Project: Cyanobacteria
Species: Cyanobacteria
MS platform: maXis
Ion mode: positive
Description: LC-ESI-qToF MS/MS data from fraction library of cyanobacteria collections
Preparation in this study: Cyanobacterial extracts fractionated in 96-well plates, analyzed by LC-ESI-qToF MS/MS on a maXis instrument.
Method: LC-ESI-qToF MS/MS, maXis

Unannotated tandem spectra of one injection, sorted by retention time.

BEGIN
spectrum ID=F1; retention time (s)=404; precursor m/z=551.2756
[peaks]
(109.1037 79%)
(144.0963 63%)
(172.9482 67%)
(185.1292 65%)
(186.1241 72%)
(195.0981 61%)
(210.0884 91%)
(251.1661 74%)
(267.0923 63%)
(275.1416 75%)
(279.1962 100%)
(282.0059 65%)
(319.2109 74%)
(330.0984 63%)
(333.1965 70%)
(347.1704 77%)
(413.9088 63%)
(425.2224 63%)
(428.8448 93%)
(429.3723 91%)
(449.2807 65%)
(491.2533 95%)
(492.2637 88%)
(498.2459 61%)
(549.3182 53%)
(549.4212 70%)
END

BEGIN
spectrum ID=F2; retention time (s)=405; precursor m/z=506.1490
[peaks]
(108.0421 23%)
(136.0735 65%)
(176.1054 33%)
(203.1242 37%)
(204.1326 28%)
(239.1061 48%)
(240.1132 25%)
(271.0915 30%)
(282.1197 100%)
(284.1198 34%)
(310.1180 49%)
(312.1099 47%)
(359.1991 28%)
(374.1866 33%)
(391.1900 67%)
(393.1868 50%)
(503.1996 28%)
(503.7103 30%)
(504.2094 31%)
(504.2712 30%)
END

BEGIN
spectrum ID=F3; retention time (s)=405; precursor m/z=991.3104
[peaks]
(282.1212 6%)
(391.1864 7%)
(506.2186 100%)
(507.2215 29%)
(508.2160 66%)
(509.2191 19%)
(510.2141 11%)
END

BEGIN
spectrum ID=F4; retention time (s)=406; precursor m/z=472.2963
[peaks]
(133.0861 15%)
(147.0779 8%)
(160.0971 11%)
(165.0926 8%)
(187.1488 9%)
(227.1272 13%)
(270.1020 8%)
(270.9758 10%)
(289.9226 9%)
(297.1700 10%)
(305.2415 8%)
(313.2791 8%)
(314.1263 11%)
(315.1216 10%)
(315.1761 44%)
(316.1785 18%)
(337.1795 8%)
(370.7122 8%)
(389.2778 8%)
(450.1750 8%)
(450.2890 8%)
(455.2679 9%)
(455.3333 100%)
(456.3340 35%)
(457.3221 12%)
(469.3326 8%)
(470.2741 9%)
(470.7661 7%)
END

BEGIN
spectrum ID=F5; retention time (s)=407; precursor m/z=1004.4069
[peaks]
(251.0714 5%)
(289.1710 4%)
(331.1879 4%)
(332.1947 4%)
(433.2909 6%)
(457.3254 5%)
(461.3262 7%)
(506.2195 5%)
(507.3195 25%)
(508.2192 4%)
(508.3216 6%)
(509.3257 8%)
(514.3704 4%)
(518.3010 5%)
(519.3272 73%)
(519.3996 6%)
(520.3270 18%)
(521.3066 100%)
(522.3094 21%)
(523.3100 4%)
(524.3235 6%)
END

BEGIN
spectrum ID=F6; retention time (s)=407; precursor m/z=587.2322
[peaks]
(127.1117 7%)
(145.1041 9%)
(241.0963 7%)
(261.1853 7%)
(289.1783 8%)
(307.1877 10%)
(331.1744 10%)
(345.2400 7%)
(364.2510 8%)
(373.2365 22%)
(374.2322 11%)
(391.2440 16%)
(399.1341 7%)
(436.2310 7%)
(457.3281 12%)
(458.3306 13%)
(469.2262 7%)
(475.3435 15%)
(476.3474 7%)
(491.7118 10%)
(502.3133 7%)
(508.1676 7%)
(519.3282 100%)
(520.3313 38%)
(521.3057 17%)
(533.3107 7%)
(584.4291 7%)
(585.3114 12%)
END

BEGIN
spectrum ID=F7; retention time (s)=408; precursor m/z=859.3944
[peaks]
(102.0553 9%)
(133.1075 10%)
(159.1143 10%)
(182.1149 8%)
(315.2277 10%)
(426.2322 10%)
(470.2959 9%)
(519.3261 37%)
(520.3304 8%)
(521.3229 11%)
(543.3087 11%)
(555.5383 9%)
(588.3528 15%)
(589.3514 9%)
(592.3436 15%)
(592.4296 9%)
(639.2250 9%)
(678.7441 9%)
(714.4070 10%)
(716.4308 10%)
(723.2961 8%)
(746.4293 100%)
(747.2667 10%)
(747.4346 62%)
(748.4349 22%)
(762.4858 9%)
(820.9869 9%)
(828.4752 10%)
END

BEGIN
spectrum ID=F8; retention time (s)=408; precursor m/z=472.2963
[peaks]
(133.0777 13%)
(137.0945 13%)
(142.0993 15%)
(173.1156 11%)
(177.1102 11%)
(191.1110 11%)
(203.1728 11%)
(209.1175 12%)
(220.2148 15%)
(227.1291 21%)
(229.1920 12%)
(271.1495 14%)
(282.0192 12%)
(288.1029 12%)
(293.1467 11%)
(305.2426 31%)
(315.1802 100%)
(316.1831 15%)
(317.1809 11%)
(317.2108 19%)
(334.1559 11%)
(336.9223 11%)
(341.1942 11%)
(369.0249 11%)
(392.1057 12%)
(397.3355 14%)
(455.3339 75%)
(456.3381 61%)
END

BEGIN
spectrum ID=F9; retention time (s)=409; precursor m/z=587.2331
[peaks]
(119.0773 6%)
(155.0397 8%)
(159.1168 6%)
(210.1518 6%)
(221.1175 9%)
(234.8930 6%)
(290.1855 7%)
(315.0864 6%)
(328.1491 7%)
(332.2020 8%)
(373.2359 12%)
(391.2378 10%)
(417.3161 7%)
(424.2996 6%)
(435.7783 6%)
(448.7874 8%)
(451.1509 8%)
(454.2964 6%)
(457.3245 22%)
(458.3486 6%)
(475.3336 24%)
(519.3248 100%)
(520.3358 16%)
(520.4047 8%)
(521.3239 11%)
(522.3458 12%)
(543.8203 6%)
(585.2867 11%)
END

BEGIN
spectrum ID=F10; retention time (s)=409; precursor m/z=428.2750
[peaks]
(95.0870 9%)
(117.0752 10%)
(133.1029 9%)
(141.1734 9%)
(144.0699 8%)
(146.1047 9%)
(162.0745 9%)
(165.0907 17%)
(166.0963 8%)
(177.1158 8%)
(183.1058 8%)
(209.1256 11%)
(210.9457 8%)
(234.1312 9%)
(261.2399 9%)
(271.1537 100%)
(272.1556 29%)
(286.0835 9%)
(302.3477 8%)
(347.0147 10%)
(359.7274 9%)
(369.1298 9%)
(376.2186 12%)
(385.1918 9%)
(391.1074 10%)
(410.3582 9%)
(411.3055 54%)
(425.1443 8%)
END

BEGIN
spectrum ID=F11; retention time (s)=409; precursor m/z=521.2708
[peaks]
(373.2352 7%)
(457.3271 6%)
(475.3445 4%)
(519.3285 100%)
END

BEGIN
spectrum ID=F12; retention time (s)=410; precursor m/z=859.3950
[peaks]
(519.3302 5%)
(586.3348 4%)
(592.3304 4%)
(627.3738 9%)
(705.4159 5%)
(746.4295 100%)
(747.4333 34%)
(748.4424 11%)
(749.4315 6%)
(774.4426 4%)
(827.4781 5%)
(831.5154 5%)
END
